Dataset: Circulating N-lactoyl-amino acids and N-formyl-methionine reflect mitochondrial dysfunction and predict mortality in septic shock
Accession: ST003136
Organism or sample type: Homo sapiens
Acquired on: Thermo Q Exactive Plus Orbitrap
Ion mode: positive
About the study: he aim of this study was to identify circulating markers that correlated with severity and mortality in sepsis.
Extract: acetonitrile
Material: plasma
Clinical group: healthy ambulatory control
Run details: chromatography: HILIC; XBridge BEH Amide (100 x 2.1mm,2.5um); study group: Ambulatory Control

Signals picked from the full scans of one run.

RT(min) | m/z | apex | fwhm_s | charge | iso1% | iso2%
6.20 | 433.035 | 5.4e5 | 9 | - | - | -
6.20 | 646.912 | 5.3e5 | 17 | - | - | -
6.20 | 826.481 | 5.1e5 | 9 | - | - | -
6.20 | 838.462 | 4.8e5 | 8 | - | - | -
6.20 | 914.903 | 4.8e5 | 21 | - | - | -
6.20 | 920.464 | 4.4e5 | 9 | - | - | -
6.20 | 268.970 | 3.8e5 | 12 | - | - | -
6.20 | 761.518 | 3.7e5 | 5 | - | - | -
6.20 | 810.916 | 3.3e5 | 24 | - | - | -
6.20 | 768.438 | 3.3e5 | 8 | 2 | 59 | -
6.20 | 186.981 | 3.3e5 | 8 | - | - | -
6.20 | 84.555 | 3.2e5 | 7 | - | - | -
6.20 | 212.972 | 3.2e5 | 32 | - | - | -
6.20 | 766.928 | 2.9e5 | 17 | - | - | -
6.20 | 720.517 | 2.3e5 | 5 | - | - | -
6.20 | 524.953 | 2.1e5 | 15 | - | - | -
6.20 | 788.935 | 2.1e5 | 8 | - | - | -
6.20 | 87.749 | 1.8e5 | 32 | - | - | -
6.20 | 93.667 | 1.8e5 | 5 | - | - | -
6.20 | 269.065 | 1.7e5 | 10 | - | - | -
6.20 | 870.937 | 1.7e5 | 6 | - | - | -
6.20 | 96.329 | 1.6e5 | 5 | - | - | -
6.20 | 434.985 | 1.6e5 | 14 | - | - | -
6.20 | 80.769 | 1.4e5 | 6 | - | - | -
6.20 | 106.971 | 1.3e5 | 20 | - | - | -
6.20 | 89.880 | 1.2e5 | 6 | - | - | -
6.22 | 697.915 | 9.3e5 | 15 | - | - | -
6.22 | 785.479 | 8.2e5 | 7 | - | - | -
6.22 | 919.963 | 8.1e5 | 7 | - | - | -
6.22 | 691.495 | 8.1e5 | 8 | 2 | 55 | -
6.22 | 744.477 | 8.0e5 | 9 | 2 | 54 | -
6.22 | 855.000 | 7.5e5 | 6 | - | - | -
6.22 | 75.444 | 7.0e5 | 6 | - | - | -
6.22 | 228.022 | 6.9e5 | 33 | - | - | -
6.22 | 861.921 | 6.8e5 | 9 | - | - | -
6.22 | 87.977 | 6.6e5 | 37 | - | - | -
6.22 | 756.459 | 6.1e5 | 9 | 2 | 49 | -
6.22 | 797.459 | 5.7e5 | 7 | - | - | -
6.22 | 943.923 | 5.4e5 | 10 | - | - | -
6.22 | 896.001 | 5.4e5 | 7 | 2 | 73 | -
6.22 | 802.019 | 5.2e5 | 6 | 2 | 60 | -
6.22 | 742.967 | 4.8e5 | 13 | - | - | -
6.22 | 704.979 | 4.7e5 | 7 | - | - | -
6.22 | 268.854 | 4.5e5 | 8 | - | - | -
6.22 | 684.925 | 4.0e5 | 20 | - | - | -
6.22 | 850.441 | 3.8e5 | 8 | - | - | -
6.22 | 937.002 | 3.4e5 | 7 | - | - | -
6.22 | 522.430 | 3.3e5 | 15 | - | - | -
6.22 | 294.938 | 3.3e5 | 31 | - | - | -
6.22 | 862.423 | 3.3e5 | 20 | - | - | -
6.22 | 269.027 | 3.2e5 | 9 | - | - | -
6.22 | 932.445 | 3.0e5 | 13 | - | - | -
6.22 | 469.448 | 2.9e5 | 18 | - | - | -
6.22 | 706.932 | 2.8e5 | 11 | - | - | -
6.22 | 269.044 | 2.8e5 | 9 | - | - | -
6.22 | 186.912 | 2.7e5 | 23 | - | - | -
6.22 | 564.909 | 2.7e5 | 14 | - | - | -
6.22 | 824.970 | 2.7e5 | 14 | - | - | -
6.22 | 169.980 | 2.6e5 | 21 | - | - | -
6.22 | 915.403 | 2.4e5 | 9 | - | - | -
6.22 | 186.966 | 2.3e5 | 33 | - | - | -
6.22 | 843.519 | 2.2e5 | 8 | - | - | -
6.22 | 187.012 | 2.2e5 | 14 | - | - | -
6.22 | 481.915 | 2.0e5 | 12 | - | - | -
6.22 | 692.854 | 1.9e5 | 17 | - | - | -
6.22 | 442.950 | 1.9e5 | 33 | - | - | -
6.22 | 575.412 | 1.9e5 | 18 | - | - | -
6.22 | 638.513 | 1.9e5 | 6 | - | - | -
6.22 | 534.410 | 1.9e5 | 14 | - | - | -
6.22 | 71.657 | 1.8e5 | 9 | - | - | -
6.22 | 952.940 | 1.6e5 | 6 | - | - | -
6.22 | 73.551 | 1.5e5 | 5 | - | - | -
6.24 | 650.494 | 9.4e5 | 7 | - | - | -
6.24 | 662.475 | 9.3e5 | 9 | 2 | 58 | -
6.24 | 907.982 | 8.6e5 | 7 | - | - | -
6.24 | 931.942 | 7.0e5 | 8 | - | - | -
6.24 | 720.015 | 6.4e5 | 7 | - | - | -
6.24 | 732.496 | 6.3e5 | 7 | 2 | 52 | -
6.24 | 960.964 | 6.2e5 | 8 | - | - | -
6.24 | 104.956 | 5.5e5 | 8 | - | - | -
6.24 | 638.011 | 5.0e5 | 7 | - | - | -
6.24 | 879.462 | 4.6e5 | 9 | - | - | -
6.24 | 950.960 | 4.5e5 | 8 | - | - | -
6.24 | 908.484 | 4.0e5 | 8 | - | - | -
6.24 | 989.984 | 4.0e5 | 8 | - | - | -
6.24 | 727.437 | 3.9e5 | 26 | - | - | -
6.24 | 891.444 | 3.7e5 | 8 | 2 | 92 | -
6.24 | 996.906 | 3.6e5 | 13 | - | - | -
6.24 | 903.423 | 3.0e5 | 20 | - | - | -
6.24 | 518.015 | 2.5e5 | 7 | - | - | -
6.24 | 868.956 | 2.2e5 | 10 | - | - | -
6.24 | 874.403 | 2.2e5 | 15 | - | - | -
6.24 | 978.506 | 2.1e5 | 6 | - | - | -
6.24 | 884.021 | 2.1e5 | 8 | - | - | -
6.24 | 694.986 | 2.0e5 | 8 | - | - | -
6.24 | 128.937 | 1.6e5 | 23 | - | - | -
6.24 | 557.871 | 1.4e5 | 11 | - | - | -
6.25 | 949.484 | 3.2e5 | 7 | 2 | 185 | -
6.25 | 833.901 | 2.3e5 | 7 | - | - | -
6.27 | 606.956 | 2.2e5 | 14 | - | - | -
6.27 | 698.906 | 1.2e5 | 7 | - | - | -
6.29 | 585.011 | 5.5e5 | 3 | - | - | -
6.29 | 422.885 | 4.3e5 | 18 | - | - | -
6.29 | 225.034 | 4.0e5 | 5 | - | - | -
6.29 | 814.995 | 3.3e5 | 7 | - | - | -
6.29 | 318.900 | 3.2e5 | 18 | - | - | -
6.29 | 547.018 | 2.8e5 | 3 | - | - | -
6.29 | 78.956 | 1.5e5 | 27 | - | - | -
6.29 | 128.970 | 1.5e5 | 7 | - | - | -
6.31 | 244.079 | 6.2e5 | 3 | - | - | -
6.31 | 140.068 | 4.9e5 | 8 | - | - | -
6.31 | 112.087 | 4.2e5 | 5 | - | - | -
6.31 | 526.969 | 3.0e5 | 3 | - | - | -
6.31 | 548.978 | 2.8e5 | 3 | - | - | -
6.31 | 592.940 | 2.8e5 | 3 | - | - | -
6.31 | 570.960 | 2.8e5 | 3 | - | - | -
6.31 | 340.882 | 2.7e5 | 6 | - | - | -
6.31 | 779.029 | 2.1e5 | 5 | - | - | -
6.31 | 654.940 | 1.6e5 | 5 | - | - | -
6.31 | 247.004 | 1.1e5 | 5 | - | - | -
6.33 | 673.090 | 9.1e5 | 5 | - | - | -
6.33 | 629.127 | 8.0e5 | 5 | 1 | 43 | 38
6.33 | 695.073 | 6.8e5 | 5 | - | - | -
6.33 | 717.054 | 5.1e5 | 6 | 1 | 55 | -
6.33 | 739.036 | 5.0e5 | 5 | 1 | 57 | -
6.33 | 675.089 | 3.7e5 | 5 | - | - | -
6.33 | 209.073 | 2.9e5 | 6 | - | - | -
6.33 | 353.023 | 1.9e5 | 6 | - | - | -
6.33 | 375.005 | 1.7e5 | 7 | - | - | -
6.33 | 396.987 | 1.2e5 | 5 | - | - | -
6.33 | 231.109 | 6.3e4 | 7 | - | - | -
6.33 | 124.024 | 4.5e4 | 8 | - | - | -
6.35 | 155.043 | 3.1e5 | 6 | - | - | -
6.35 | 165.051 | 3.0e5 | 8 | - | - | -
6.35 | 95.060 | 1.9e5 | 13 | - | - | -
6.35 | 185.032 | 1.4e5 | 11 | - | - | -
6.35 | 260.074 | 9.4e4 | 5 | - | - | -
6.35 | 367.991 | 6.1e4 | 7 | - | - | -
6.35 | 227.064 | 5.0e4 | 6 | - | - | -
6.35 | 167.048 | 3.4e4 | 7 | - | - | -
6.37 | 376.142 | 8.4e5 | 8 | - | - | -
6.37 | 176.103 | 5.2e5 | 10 | - | - | -
6.37 | 249.119 | 2.4e5 | 7 | - | - | -
6.37 | 318.129 | 1.7e5 | 18 | - | - | -
6.37 | 217.155 | 1.5e5 | 6 | - | - | -
6.37 | 171.090 | 1.3e5 | 12 | - | - | -
6.37 | 146.118 | 1.2e5 | 16 | - | - | -
6.37 | 324.149 | 9.3e4 | 20 | - | - | -
6.37 | 96.068 | 7.6e4 | 17 | - | - | -
6.37 | 258.110 | 6.9e4 | 7 | - | - | -
6.37 | 332.145 | 6.3e4 | 17 | - | - | -
6.37 | 263.087 | 6.2e4 | 6 | - | - | -
6.37 | 178.107 | 6.2e4 | 5 | - | - | -
6.37 | 172.072 | 5.7e4 | 18 | - | - | -
6.37 | 98.060 | 5.2e4 | 20 | - | - | -
6.37 | 271.090 | 5.1e4 | 6 | - | - | -
6.37 | 375.139 | 4.2e4 | 6 | - | - | -
6.37 | 392.287 | 3.2e4 | 16 | - | - | -
6.39 | 263.124 | 2.4e5 | 9 | - | - | -
6.39 | 157.074 | 1.5e5 | 12 | - | - | -
6.39 | 109.060 | 1.2e5 | 18 | - | - | -
6.39 | 214.059 | 1.1e5 | 10 | - | - | -
6.39 | 82.052 | 6.8e4 | 12 | - | - | -
6.39 | 97.076 | 5.6e4 | 18 | - | - | -
6.39 | 84.081 | 3.9e4 | 17 | - | - | -
6.39 | 327.008 | 3.7e4 | 15 | - | - | -
6.39 | 334.137 | 3.4e4 | 7 | - | - | -
6.41 | 111.055 | 2.5e5 | 20 | - | - | -
6.41 | 392.116 | 2.1e5 | 10 | - | - | -
6.41 | 205.082 | 2.0e5 | 7 | - | - | -
6.41 | 359.124 | 1.5e5 | 12 | 1 | 18 | -
6.41 | 81.045 | 1.1e5 | 152 | - | - | -
6.41 | 395.117 | 1.0e5 | 10 | - | - | -
6.41 | 430.161 | 9.1e4 | 11 | - | - | -
6.41 | 204.123 | 9.1e4 | 21 | - | - | -
6.41 | 126.103 | 7.9e4 | 12 | - | - | -
6.41 | 279.044 | 5.3e4 | 5 | - | - | -
6.41 | 386.124 | 4.8e4 | 11 | - | - | -
6.41 | 501.198 | 4.8e4 | 7 | - | - | -
6.41 | 76.076 | 4.6e4 | 18 | - | - | -
6.41 | 229.130 | 3.3e4 | 12 | - | - | -
6.41 | 570.847 | 3.2e4 | 7 | - | - | -
6.43 | 257.074 | 3.8e5 | 10 | - | - | -
6.43 | 124.087 | 3.5e5 | 21 | - | - | -
6.43 | 194.033 | 2.0e5 | 12 | - | - | -
6.43 | 279.056 | 1.7e5 | 6 | - | - | -
6.43 | 257.062 | 1.2e5 | 7 | - | - | -
6.43 | 301.038 | 9.5e4 | 6 | - | - | -
6.43 | 349.110 | 6.7e4 | 5 | - | - | -
6.43 | 109.076 | 6.2e4 | 18 | - | - | -
6.43 | 122.071 | 5.7e4 | 18 | - | - | -
6.43 | 486.865 | 5.2e4 | 5 | - | - | -
6.43 | 170.099 | 5.1e4 | 17 | - | - | -
6.43 | 351.013 | 5.0e4 | 17 | - | - | -
6.43 | 245.113 | 4.3e4 | 6 | - | - | -
6.43 | 138.066 | 4.0e4 | 17 | - | - | -
6.43 | 804.550 | 3.3e4 | 10 | - | - | -
6.43 | 265.116 | 3.2e4 | 9 | - | - | -
6.45 | 371.187 | 1.4e5 | 11 | - | - | -
6.45 | 337.153 | 1.3e5 | 10 | - | - | -
6.45 | 250.892 | 1.1e5 | 7 | - | - | -
6.45 | 191.066 | 1.1e5 | 11 | - | - | -
6.45 | 399.127 | 1.0e5 | 7 | - | - | -
6.45 | 184.920 | 7.7e4 | 10 | - | - | -
6.45 | 170.086 | 6.2e4 | 5 | - | - | -
6.45 | 99.067 | 6.1e4 | 18 | - | - | -
6.45 | 323.020 | 6.1e4 | 6 | - | - | -
6.45 | 290.884 | 6.0e4 | 7 | - | - | -
6.45 | 89.042 | 4.2e4 | 10 | - | - | -
6.45 | 288.004 | 4.1e4 | 12 | - | - | -
6.45 | 138.055 | 3.6e4 | 17 | - | - | -
6.45 | 199.180 | 3.4e4 | 17 | - | - | -
6.45 | 275.072 | 3.3e4 | 5 | - | - | -
6.45 | 137.071 | 3.3e4 | 16 | - | - | -
6.47 | 135.096 | 2.5e5 | 18 | - | - | -
6.47 | 317.056 | 2.4e5 | 18 | - | - | -
6.47 | 153.158 | 9.6e4 | 18 | - | - | -
6.47 | 146.081 | 8.8e4 | 21 | - | - | -
6.47 | 90.091 | 8.8e4 | 20 | - | - | -
6.47 | 342.016 | 7.9e4 | 5 | - | - | -
6.47 | 126.055 | 5.2e4 | 18 | - | - | -
6.47 | 151.070 | 4.6e4 | 9 | - | - | -
6.47 | 329.031 | 3.3e4 | 14 | - | - | -
6.47 | 204.087 | 3.3e4 | 5 | - | - | -
6.49 | 122.081 | 4.3e5 | 12 | - | - | -
6.49 | 365.203 | 2.4e5 | 7 | 1 | 18 | -
6.49 | 346.020 | 2.0e5 | 10 | - | - | -
6.49 | 145.097 | 1.3e5 | 9 | - | - | -
6.49 | 310.877 | 8.6e4 | 4 | - | - | -
6.49 | 368.002 | 5.6e4 | 7 | - | - | -
6.49 | 120.056 | 3.8e4 | 17 | - | - | -
6.52 | 320.034 | 3.6e5 | 9 | 1 | 6 | 7
6.52 | 298.101 | 2.0e5 | 6 | - | - | -
6.52 | 371.223 | 1.4e5 | 7 | - | - | -
6.52 | 253.079 | 9.1e4 | 5 | - | - | -
6.52 | 285.119 | 7.2e4 | 14 | - | - | -
6.52 | 170.086 | 4.1e4 | 7 | - | - | -
6.52 | 299.135 | 3.8e4 | 9 | - | - | -
6.52 | 85.028 | 3.4e4 | 12 | - | - | -
6.54 | 84.044 | 9.4e5 | 23 | 1 | 4 | -
6.54 | 189.087 | 5.7e5 | 6 | - | - | -
6.54 | 102.055 | 3.8e5 | 18 | - | - | -
6.54 | 217.082 | 1.6e5 | 5 | - | - | -
6.54 | 286.103 | 1.5e5 | 7 | - | - | -
6.54 | 88.039 | 1.1e5 | 9 | - | - | -
6.54 | 257.932 | 1.1e5 | 6 | - | - | -
6.54 | 213.087 | 1.0e5 | 5 | - | - | -
6.54 | 108.056 | 1.0e5 | 18 | - | - | -
6.54 | 106.050 | 7.4e4 | 20 | - | - | -
6.54 | 100.039 | 6.4e4 | 21 | - | - | -
6.54 | 133.028 | 6.1e4 | 5 | - | - | -
6.54 | 497.095 | 6.0e4 | 5 | - | - | -
6.54 | 228.098 | 5.1e4 | 5 | - | - | -
6.54 | 126.066 | 4.7e4 | 17 | - | - | -
6.54 | 175.108 | 3.9e4 | 17 | - | - | -
6.54 | 214.090 | 3.8e4 | 15 | - | - | -
6.54 | 149.056 | 3.5e4 | 10 | - | - | -
6.54 | 139.050 | 3.3e4 | 14 | - | - | -
6.54 | 219.097 | 3.2e4 | 16 | - | - | -
6.56 | 132.077 | 8.8e5 | 18 | 1 | 5 | -
6.56 | 160.060 | 8.1e5 | 4 | - | - | -
6.56 | 382.837 | 7.0e5 | 6 | - | - | -
6.56 | 191.103 | 6.7e5 | 18 | - | - | -
6.56 | 284.870 | 5.9e5 | 7 | - | - | -
6.56 | 148.060 | 4.5e5 | 18 | 1 | 5 | -
6.56 | 132.066 | 4.3e5 | 5 | - | - | -
6.56 | 183.965 | 3.6e5 | 6 | - | - | -
6.56 | 404.819 | 3.3e5 | 6 | - | - | -
6.56 | 502.786 | 2.7e5 | 5 | - | - | -
6.56 | 137.983 | 2.3e5 | 6 | - | - | -
6.56 | 278.862 | 2.1e5 | 5 | - | - | -
6.56 | 435.016 | 1.9e5 | 6 | 1 | 24 | -
6.56 | 120.066 | 1.9e5 | 20 | - | - | -
6.56 | 264.884 | 1.5e5 | 6 | - | - | -
6.56 | 93.065 | 1.5e5 | 78 | - | - | -
6.56 | 524.768 | 1.5e5 | 5 | - | - | -
6.56 | 348.070 | 1.4e5 | 16 | - | - | -
6.56 | 622.736 | 1.4e5 | 5 | - | - | -
6.56 | 426.801 | 1.4e5 | 7 | - | - | -
6.56 | 133.061 | 1.4e5 | 20 | - | - | -
6.56 | 309.129 | 1.4e5 | 5 | - | - | -
6.56 | 158.912 | 1.4e5 | 7 | - | - | -
6.56 | 86.060 | 1.3e5 | 24 | - | - | -
6.56 | 144.934 | 1.3e5 | 6 | - | - | -
6.56 | 456.998 | 1.3e5 | 7 | 1 | 29 | -
6.56 | 231.098 | 1.3e5 | 6 | - | - | -
6.56 | 136.062 | 1.3e5 | 18 | - | - | -
6.56 | 240.906 | 1.2e5 | 5 | - | - | -
6.56 | 398.811 | 1.2e5 | 5 | - | - | -
6.56 | 205.118 | 1.2e5 | 18 | - | - | -
6.56 | 171.076 | 1.0e5 | 18 | - | - | -
6.56 | 305.146 | 9.3e4 | 6 | - | - | -
6.56 | 123.055 | 8.7e4 | 22 | - | - | -
6.56 | 128.071 | 7.7e4 | 21 | - | - | -
6.56 | 644.717 | 7.7e4 | 5 | - | - | -
6.56 | 384.832 | 7.4e4 | 5 | - | - | -
6.56 | 413.034 | 7.4e4 | 6 | - | - | -
6.56 | 337.142 | 6.4e4 | 9 | - | - | -
6.56 | 363.223 | 6.2e4 | 6 | - | - | -
6.56 | 70.065 | 6.2e4 | 9 | - | - | -
6.56 | 127.087 | 5.9e4 | 17 | - | - | -
6.56 | 758.569 | 5.9e4 | 9 | 1 | 41 | -
6.56 | 214.032 | 5.8e4 | 6 | - | - | -
6.56 | 192.050 | 5.7e4 | 6 | - | - | -
6.56 | 152.071 | 5.6e4 | 17 | - | - | -
6.56 | 546.750 | 5.4e4 | 5 | - | - | -
6.56 | 112.051 | 5.2e4 | 17 | - | - | -
6.56 | 439.984 | 5.1e4 | 5 | - | - | -
6.56 | 783.572 | 5.1e4 | 15 | 1 | 48 | -
6.56 | 98.071 | 5.0e4 | 16 | - | - | -
6.56 | 420.792 | 5.0e4 | 6 | - | - | -
6.56 | 286.866 | 5.0e4 | 6 | - | - | -
6.56 | 764.667 | 4.7e4 | 5 | - | - | -
6.56 | 136.076 | 4.7e4 | 18 | - | - | -
6.56 | 375.187 | 4.4e4 | 7 | - | - | -
6.56 | 338.165 | 4.3e4 | 15 | - | - | -
6.56 | 540.742 | 4.3e4 | 5 | - | - | -
6.56 | 238.092 | 4.2e4 | 7 | - | - | -
6.56 | 166.086 | 4.0e4 | 17 | - | - | -
6.56 | 173.092 | 3.9e4 | 17 | - | - | -
6.56 | 217.107 | 3.7e4 | 15 | - | - | -
6.56 | 279.159 | 3.6e4 | 16 | - | - | -
6.56 | 666.699 | 3.5e4 | 5 | - | - | -
6.56 | 406.814 | 3.5e4 | 5 | - | - | -
6.56 | 228.232 | 3.5e4 | 16 | - | - | -
6.56 | 250.988 | 3.3e4 | 7 | - | - | -
6.56 | 177.106 | 3.3e4 | 15 | - | - | -
6.56 | 103.050 | 3.3e4 | 11 | - | - | -
6.56 | 576.948 | 3.3e4 | 5 | - | - | -
6.56 | 89.079 | 3.2e4 | 15 | - | - | -
6.56 | 131.118 | 3.1e4 | 15 | - | - | -
6.58 | 143.118 | 6.0e5 | 10 | 1 | 8 | -
6.58 | 306.852 | 3.0e5 | 7 | - | - | -
6.58 | 75.055 | 2.5e5 | 16 | - | - | -
6.58 | 180.894 | 1.7e5 | 9 | - | - | -
6.58 | 166.916 | 8.1e4 | 7 | - | - | -
6.58 | 300.844 | 7.7e4 | 6 | - | - | -
6.58 | 448.783 | 7.7e4 | 7 | - | - | -
6.58 | 407.214 | 7.3e4 | 6 | - | - | -
6.58 | 388.855 | 7.2e4 | 7 | - | - | -
6.58 | 310.113 | 6.8e4 | 5 | - | - | -
6.58 | 346.844 | 6.7e4 | 7 | - | - | -
6.58 | 322.825 | 5.5e4 | 7 | - | - | -
6.58 | 478.980 | 5.2e4 | 7 | - | - | -
6.58 | 271.104 | 4.0e4 | 7 | - | - | -
6.58 | 89.035 | 3.9e4 | 9 | - | - | -
6.58 | 286.140 | 3.5e4 | 6 | - | - | -
6.60 | 122.081 | 4.9e5 | 7 | - | - | -
6.60 | 246.924 | 2.7e5 | 9 | - | - | -
6.60 | 204.913 | 2.5e5 | 9 | - | - | -
6.60 | 234.918 | 1.7e5 | 5 | - | - | -
6.60 | 286.916 | 1.2e5 | 9 | - | - | -
6.60 | 270.885 | 1.1e5 | 9 | - | - | -
6.60 | 328.926 | 6.6e4 | 9 | - | - | -
6.60 | 352.888 | 5.9e4 | 9 | - | - | -
6.60 | 220.887 | 4.8e4 | 7 | - | - | -
6.60 | 262.897 | 3.3e4 | 7 | - | - | -
6.62 | 178.059 | 6.3e5 | 4 | - | - | -
6.62 | 169.058 | 2.6e5 | 5 | - | - | -
6.62 | 180.088 | 1.8e5 | 7 | - | - | -
6.62 | 162.076 | 1.6e5 | 62 | - | - | -
6.62 | 365.174 | 1.4e5 | 6 | - | - | -
6.66 | 143.081 | 8.8e5 | 5 | - | - | -
6.66 | 101.071 | 2.7e5 | 49 | - | - | -
6.66 | 145.097 | 2.7e5 | 9 | - | - | -
6.66 | 127.050 | 2.3e5 | 7 | - | - | -
6.66 | 158.092 | 2.3e5 | 10 | - | - | -
6.66 | 205.082 | 1.9e5 | 16 | - | - | -
6.68 | 75.947 | 4.3e5 | 5 | - | - | -
6.68 | 78.768 | 2.9e5 | 14 | - | - | -
6.68 | 74.060 | 2.7e5 | 26 | - | - | -
6.68 | 73.398 | 2.2e5 | 6 | - | - | -
6.68 | 429.012 | 2.1e5 | 12 | - | - | -
6.68 | 87.055 | 1.8e5 | 10 | - | - | -
6.68 | 236.090 | 1.7e5 | 13 | - | - | -
6.68 | 70.065 | 1.7e5 | 7 | - | - | -
6.68 | 72.081 | 1.6e5 | 71 | - | - | -
6.68 | 99.092 | 1.2e5 | 9 | - | - | -
6.70 | 88.039 | 8.3e5 | 5 | - | - | -
6.70 | 146.044 | 4.2e5 | 7 | - | - | -
6.70 | 627.127 | 4.1e5 | 6 | - | - | -
6.70 | 77.800 | 3.5e5 | 6 | - | - | -
6.70 | 390.082 | 3.2e5 | 7 | - | - | -
6.70 | 73.524 | 1.9e5 | 8 | - | - | -
6.70 | 176.055 | 1.8e5 | 9 | - | - | -
6.70 | 86.058 | 1.7e5 | 7 | - | - | -
6.70 | 101.047 | 1.6e5 | 6 | - | - | -
6.70 | 190.084 | 1.3e5 | 9 | - | - | -
6.70 | 75.945 | 1.3e5 | 10 | - | - | -
6.70 | 86.096 | 1.2e5 | 50 | - | - | -
6.70 | 256.300 | 1.2e5 | 195 | - | - | -
6.70 | 134.117 | 1.1e5 | 25 | - | - | -
6.70 | 118.050 | 1.1e5 | 30 | - | - | -
6.72 | 349.054 | 9.4e5 | 6 | - | - | -
6.72 | 371.075 | 9.3e5 | 8 | - | - | -
6.72 | 73.273 | 8.6e5 | 7 | - | - | -
6.72 | 86.060 | 8.5e5 | 7 | - | - | -
6.72 | 166.026 | 6.3e5 | 7 | - | - | -
6.72 | 331.547 | 5.7e5 | 6 | - | - | -
6.72 | 328.081 | 5.2e5 | 8 | - | - | -
